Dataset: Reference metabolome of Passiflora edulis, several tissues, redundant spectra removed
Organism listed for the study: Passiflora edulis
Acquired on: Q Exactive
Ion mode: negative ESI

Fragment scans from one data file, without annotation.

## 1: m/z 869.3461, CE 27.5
**moderate (5–20 %)** 71.012 89.023 94.029 101.023 122.060 152.071 229.098 265.097 278.106 279.113 293.093 301.120 319.130 339.098 638.241 666.228 806.296
**major (> 20 %)** 134.060 805.293 837.319 838.322 869.343

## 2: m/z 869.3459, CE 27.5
**moderate (5–20 %)** 71.013 80.049 134.060 138.055 259.109 267.114 293.093 295.108 337.082 476.180 550.219 615.246 647.272 806.297
**major (> 20 %)** 122.060 152.071 301.119 504.177 805.293 837.320 838.323 869.343

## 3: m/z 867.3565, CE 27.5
**moderate (5–20 %)** 61.987 74.023 99.019 119.049 141.065 149.047 150.055 172.108 176.035 244.099 263.140 308.161 403.197 509.278 604.315 674.282
**major (> 20 %)** 147.032 192.065 218.045 648.304 649.300 867.357

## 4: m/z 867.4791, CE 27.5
**minor (≤ 5 %)** 171.006 434.239
**moderate (5–20 %)** 96.968
**major (> 20 %)** 78.958 152.995 433.236

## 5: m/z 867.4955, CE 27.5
**minor (≤ 5 %)** 87.008 119.034 172.105 235.082 551.232
**moderate (5–20 %)** 61.987 71.012 89.023 101.023 113.023 125.023 256.236 415.146 653.376
**major (> 20 %)** 171.102 255.233 379.125 397.135

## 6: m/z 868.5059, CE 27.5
**major (> 20 %)** 61.987

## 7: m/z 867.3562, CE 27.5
**moderate (5–20 %)** 99.019 123.044 141.066 149.047 150.055 172.108 176.034 190.050 202.123 263.140 308.160 342.183 403.193 579.245 649.306 674.283
**major (> 20 %)** 119.049 147.032 192.066 218.045 648.303 867.356

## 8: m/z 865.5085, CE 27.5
**moderate (5–20 %)** 113.855 144.100 272.053 275.303 309.844 311.223 516.521 762.024
**major (> 20 %)** 78.958 96.968 152.995 241.011 255.233 865.507

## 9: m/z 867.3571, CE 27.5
**moderate (5–20 %)** 93.033 110.024 119.049 133.052 133.065 134.060 135.019 141.066 172.108 202.050 202.123 313.083 334.141 580.249 646.288 664.297 690.278
**major (> 20 %)** 99.019 176.071 263.140 579.246 867.358

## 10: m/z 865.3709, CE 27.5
**moderate (5–20 %)** 99.008 101.023 173.009 345.206 691.354 769.332 805.349 847.359
**major (> 20 %)** 71.013 72.992 75.007 87.008 89.023 112.987 115.003 142.998 174.016 175.024 293.212 397.135 415.146 747.343

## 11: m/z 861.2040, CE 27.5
**minor (≤ 5 %)** 90.034 147.028
**moderate (5–20 %)** 71.013 73.028 101.023 109.028 121.029 155.034
**major (> 20 %)** 93.033 118.029 137.023 146.024 164.034

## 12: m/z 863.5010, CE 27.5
**minor (≤ 5 %)** 72.992 73.028 87.007 97.028 125.023 227.129 235.082 415.146
**moderate (5–20 %)** 61.987 85.028 89.023 101.023 113.023 119.034 165.128 209.118 256.237 397.134
**major (> 20 %)** 71.013 183.138 255.233 863.501

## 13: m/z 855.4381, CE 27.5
**minor (≤ 5 %)** 87.008
**moderate (5–20 %)** 71.013 85.028 101.023 113.023 184.052 199.076 327.254 329.233 470.302 484.319 485.325 511.307 532.336 694.387
**major (> 20 %)** 172.052 185.060 512.313 530.324 531.332 693.385 855.439

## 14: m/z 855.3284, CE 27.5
**minor (≤ 5 %)** 101.023 109.065
**moderate (5–20 %)** 71.012 89.023 318.127
**major (> 20 %)** 155.070 317.124

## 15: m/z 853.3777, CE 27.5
**moderate (5–20 %)** 61.987 67.049 99.019 112.039 119.049 123.011 153.066 172.108 194.081 236.007 244.098 466.077 579.250 664.292
**major (> 20 %)** 853.377

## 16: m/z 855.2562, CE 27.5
**minor (≤ 5 %)** 135.044
**moderate (5–20 %)** 85.028 95.013 119.034 131.034 143.034 163.039 164.047 180.073 203.055
**major (> 20 %)** 71.013 73.028 83.013 89.023 101.023 113.023 149.044 161.045 179.071 221.066

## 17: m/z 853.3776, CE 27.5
**minor (≤ 5 %)** 72.008 141.066
**moderate (5–20 %)** 93.033 134.060 163.039 186.092 214.087 219.077 231.113 273.124 282.114 299.105 334.142 580.248 835.364
**major (> 20 %)** 99.019 119.049 153.066 180.066 263.140 579.246 853.378

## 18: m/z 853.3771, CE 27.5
**moderate (5–20 %)** 72.008 74.023 109.040 133.065 141.066 172.109 176.107 180.066 186.092 202.123 214.087 240.065 273.124 334.142 580.250
**major (> 20 %)** 99.019 119.049 263.140 299.104 579.246 835.363 853.378

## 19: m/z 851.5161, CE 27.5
**minor (≤ 5 %)** 113.023 303.233
**moderate (5–20 %)** 59.013 71.013 73.028 321.243 349.202 368.216
**major (> 20 %)** 279.233 293.249 367.212

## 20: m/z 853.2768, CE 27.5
**minor (≤ 5 %)** 339.051
**moderate (5–20 %)** 133.028 243.124 284.032 285.040 297.040 298.048 299.056 328.054 405.176 448.096
**major (> 20 %)** 327.051 357.061 447.093

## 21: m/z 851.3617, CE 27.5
**minor (≤ 5 %)** 73.039 123.055 172.108
**moderate (5–20 %)** 93.033 99.019 146.060 163.039 179.069 193.097 200.107 240.135 244.097 282.113 468.177 565.230 568.248
**major (> 20 %)** 119.049 141.066 180.066 222.124 567.246 851.361

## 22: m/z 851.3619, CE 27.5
**minor (≤ 5 %)** 137.071 167.081 200.108
**moderate (5–20 %)** 111.019 115.086 141.066 172.108 180.066 190.086 192.102 244.098 248.092 338.139 348.192 567.248 579.245 662.287
**major (> 20 %)** 99.019 119.049 175.076 236.092 851.361

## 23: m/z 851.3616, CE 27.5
**moderate (5–20 %)** 82.028 116.049 119.049 141.066 172.109 176.107 184.076 185.071 202.123 212.071 229.098 297.087 334.141 580.249 646.289 664.301 753.324 833.346
**major (> 20 %)** 99.019 263.140 579.246 851.362

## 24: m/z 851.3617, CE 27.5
**minor (≤ 5 %)** 74.023 148.076 342.182
**moderate (5–20 %)** 99.019 119.049 133.065 172.108 176.071 202.050 202.123 263.140 308.161 403.192 649.306
**major (> 20 %)** 131.037 648.303 851.361

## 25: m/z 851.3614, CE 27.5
**minor (≤ 5 %)** 74.024 403.237 674.281
**moderate (5–20 %)** 93.033 99.019 134.060 141.066 153.066 163.039 172.108 176.071 193.098 202.050 282.114 403.190
**major (> 20 %)** 119.049 131.037 180.066 648.303 649.307 851.363

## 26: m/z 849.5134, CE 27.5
**minor (≤ 5 %)** 223.000 256.235 391.226 553.281
**moderate (5–20 %)** 59.012 80.964 152.995 195.139 217.002 277.217
**major (> 20 %)** 78.958 96.968 241.011 255.233 295.228 849.513

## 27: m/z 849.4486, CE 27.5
**minor (≤ 5 %)** 376.261
**moderate (5–20 %)** 71.012 163.076 179.107 390.278 416.293 417.301
**major (> 20 %)** 89.023 150.068 391.285 849.449

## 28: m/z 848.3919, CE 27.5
**major (> 20 %)** 61.987

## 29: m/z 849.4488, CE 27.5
**minor (≤ 5 %)** 164.083 175.024 478.330 687.397
**moderate (5–20 %)** 59.013 71.013 163.076 179.107 434.304 435.311 479.336
**major (> 20 %)** 89.023 150.068 849.449

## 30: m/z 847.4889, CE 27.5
**major (> 20 %)** 80.964 217.082 286.789 536.839 581.733 629.884 847.487

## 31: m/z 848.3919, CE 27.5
**major (> 20 %)** 61.987

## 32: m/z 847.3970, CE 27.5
**minor (≤ 5 %)** 73.028 101.023
**moderate (5–20 %)** 71.012 388.169
**major (> 20 %)** 59.012 181.123 225.113 387.166

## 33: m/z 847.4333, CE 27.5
**minor (≤ 5 %)** 71.012 87.007 118.979 123.081 150.031 162.068 175.024 343.213 385.148 476.316 524.333 686.385
**moderate (5–20 %)** 59.013 163.076 164.083 179.107 477.321 522.319 685.381
**major (> 20 %)** 150.068 523.327 847.433

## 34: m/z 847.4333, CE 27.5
**minor (≤ 5 %)** 71.012 87.007 118.979 123.081 150.031 162.068 175.024 343.213 385.148 476.316 524.333 686.385
**moderate (5–20 %)** 59.013 163.076 164.083 179.107 477.321 522.319 685.381
**major (> 20 %)** 150.068 523.327 847.433

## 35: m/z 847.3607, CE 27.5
**moderate (5–20 %)** 85.028 315.195 757.326 830.349
**major (> 20 %)** 59.012 61.987 71.013 87.008 89.023 99.008 101.023 115.003 175.024 333.206 759.342 769.329 770.329 787.343 799.339 811.339 829.349 847.358

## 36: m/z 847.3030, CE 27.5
**minor (≤ 5 %)** 165.055 167.034 205.050 402.132 644.240
**moderate (5–20 %)** 151.003 210.053 387.101 387.151 418.158 596.222
**major (> 20 %)** 137.023 165.018 166.026 179.034 180.042 181.050 195.065 225.076 417.155 595.218 643.239

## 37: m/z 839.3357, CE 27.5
**moderate (5–20 %)** 59.012 134.060 138.055 237.103 239.118 264.090 291.114 461.195 618.264 789.299 808.315 821.323
**major (> 20 %)** 120.081 122.060 152.071 279.114 489.190 520.208 585.236 617.262 807.308 839.335

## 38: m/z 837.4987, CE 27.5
**moderate (5–20 %)** 61.987 165.128 247.206 310.210
**major (> 20 %)** 291.197 309.207

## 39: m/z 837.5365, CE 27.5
**moderate (5–20 %)** 181.123 207.138 277.217 324.226
**major (> 20 %)** 291.197 323.222

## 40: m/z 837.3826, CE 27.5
**minor (≤ 5 %)** 73.039 107.049 188.071 263.140
**moderate (5–20 %)** 72.008 93.033 99.019 131.037 134.060 141.066 153.066 162.055 163.039 172.108 193.097 244.098 282.113 592.277
**major (> 20 %)** 119.049 180.066 648.304 837.382

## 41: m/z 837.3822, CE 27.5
**moderate (5–20 %)** 72.008 73.039 93.033 99.019 107.049 131.037 134.061 136.076 141.066 146.060 153.066 163.039 172.108 188.072 193.098 244.097 282.114 403.241 648.302
**major (> 20 %)** 119.049 180.066 837.382

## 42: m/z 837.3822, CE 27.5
**minor (≤ 5 %)** 72.008 74.023 107.049 133.065 146.060 148.076 164.071 188.071 198.091 342.182
**moderate (5–20 %)** 99.019 119.049 131.036 141.066 172.109 202.123 244.097 263.140 308.162 403.192 648.302
**major (> 20 %)** 837.382

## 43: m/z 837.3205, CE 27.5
**moderate (5–20 %)** 61.987 71.013 87.007 96.959 101.023 122.060 150.055 267.114 402.145 419.180 744.302 762.308 837.329
**major (> 20 %)** 59.012 295.108 418.177 430.178 743.293 761.304 787.285 805.293 806.297

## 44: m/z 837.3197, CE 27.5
**moderate (5–20 %)** 122.060 132.044 160.040 253.062 268.085 271.145 281.093 327.098 341.114 359.125 615.245 787.283 806.295
**major (> 20 %)** 108.081 150.055 190.050 239.118 283.109 309.088 805.293 819.308 837.319

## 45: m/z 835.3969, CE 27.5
**moderate (5–20 %)** 85.028 87.008 89.023 101.023 113.023 171.102 183.139 199.133 201.112 415.146 799.379 817.382 835.395
**major (> 20 %)** 59.013 61.987 71.013 207.102 209.118 211.133 225.113 227.128 397.135

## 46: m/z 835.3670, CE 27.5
**minor (≤ 5 %)** 73.039 136.076 153.066 193.097 403.190
**moderate (5–20 %)** 93.033 99.019 116.049 134.060 163.039 172.108 282.114 649.307
**major (> 20 %)** 119.049 180.066 648.303 835.367

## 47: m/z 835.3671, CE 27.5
**minor (≤ 5 %)** 78.958 146.060 155.082 162.055 185.097 261.124
**moderate (5–20 %)** 93.033 99.019 131.037 134.060 141.066 172.109 180.066 188.071 202.124 244.098 282.112 289.120 590.268 646.287
**major (> 20 %)** 119.049 835.368

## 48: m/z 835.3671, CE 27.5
**minor (≤ 5 %)** 73.039 74.024 78.958 107.049 153.066
**moderate (5–20 %)** 93.033 99.019 116.049 134.060 163.039 172.108 193.098 263.139 282.113 403.191
**major (> 20 %)** 119.049 180.066 648.303 649.306 835.366

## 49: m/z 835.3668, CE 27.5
**minor (≤ 5 %)** 135.019 256.109
**moderate (5–20 %)** 188.071 239.082 298.120 590.261
**major (> 20 %)** 109.040 835.367

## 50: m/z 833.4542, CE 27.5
**minor (≤ 5 %)** 101.023 164.083 462.337 508.340
**moderate (5–20 %)** 59.013 71.012 87.007 115.003 162.068 163.076 175.024 179.107 404.293 418.309 419.316 463.342 509.347 657.256 671.402
**major (> 20 %)** 89.023 150.068 833.454

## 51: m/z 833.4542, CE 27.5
**minor (≤ 5 %)** 87.007 89.023 149.060 178.099 329.233 510.352
**moderate (5–20 %)** 59.012 71.013 162.068 163.076 164.083 179.107 448.320 462.334 463.342 490.330 491.337 508.340 671.404
**major (> 20 %)** 150.068 509.348 833.454

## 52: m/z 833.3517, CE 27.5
**minor (≤ 5 %)** 93.033 96.968 148.076 155.082 162.055 282.113 534.224
**moderate (5–20 %)** 78.958 99.019 116.049 134.060 141.066 172.108 180.066 241.011 255.233 279.232 401.183
**major (> 20 %)** 119.049 646.288 647.289 833.350

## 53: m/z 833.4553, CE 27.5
**minor (≤ 5 %)** 149.060 150.031 162.067 165.055 510.353
**moderate (5–20 %)** 59.012 71.012 73.028 101.023 164.083 179.107 329.233 448.319 462.335 490.328 508.340 671.402
**major (> 20 %)** 150.068 163.076 463.343 509.348 833.454

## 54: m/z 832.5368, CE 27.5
**moderate (5–20 %)** 278.220
**major (> 20 %)** 277.217

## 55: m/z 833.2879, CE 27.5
**moderate (5–20 %)** 59.012 71.013
**major (> 20 %)** 87.007 115.003 175.024

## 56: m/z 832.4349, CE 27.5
**minor (≤ 5 %)** 81.033 135.045 433.321
**moderate (5–20 %)** 68.013 71.012 73.028 83.049 85.028 101.023 110.024 113.023 147.044 161.045 203.055 225.160 276.088 336.109 452.333
**major (> 20 %)** 59.012 230.066 451.329

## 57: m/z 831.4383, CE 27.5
**minor (≤ 5 %)** 59.013 71.012 165.054 176.083 178.099 195.065 488.314 508.335
**moderate (5–20 %)** 149.060 162.068 164.083 179.107 327.218 446.303 460.319 461.327 506.324 669.387
**major (> 20 %)** 150.068 163.075 507.332 831.438

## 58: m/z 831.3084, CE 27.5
**minor (≤ 5 %)** 182.053 205.050 221.081
**moderate (5–20 %)** 137.023 167.032 372.122 387.106 402.132 418.159 597.234 628.247
**major (> 20 %)** 151.003 166.026 181.050 387.145 417.155 627.244

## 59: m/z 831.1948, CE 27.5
**minor (≤ 5 %)** 59.013 71.013
**moderate (5–20 %)** 64.951 86.024 164.071 177.074 206.081 338.125 370.096 448.074 831.198
**major (> 20 %)** 176.071 382.114 416.101

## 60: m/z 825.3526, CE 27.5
**moderate (5–20 %)** 59.013 61.987 83.013 99.007 101.023 112.015 141.016 151.000 166.995 193.120 227.016 237.110 277.142 355.174 398.188
**major (> 20 %)** 71.013 183.027 337.163 379.174 381.153 397.184 399.163

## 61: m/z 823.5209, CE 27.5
**minor (≤ 5 %)** 113.096 227.128 247.206 310.210
**moderate (5–20 %)** 71.013 179.107 191.107 210.121 211.133 277.217 291.196
**major (> 20 %)** 151.112 165.128 181.123 209.118 309.207

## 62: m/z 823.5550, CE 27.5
**minor (≤ 5 %)** 61.987 269.150 451.328 470.342 579.375 695.506
**moderate (5–20 %)** 81.033 100.075 199.181 225.161 353.208 469.339
**major (> 20 %)** 83.049 243.171 823.555

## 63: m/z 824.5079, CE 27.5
**moderate (5–20 %)** 59.012 78.958 83.012 97.065 123.044 125.096 137.096 163.112 185.117 191.143 207.102 225.112 278.220 290.184 308.196 503.297
**major (> 20 %)** 209.118 245.191 277.217 289.181 307.191 502.294
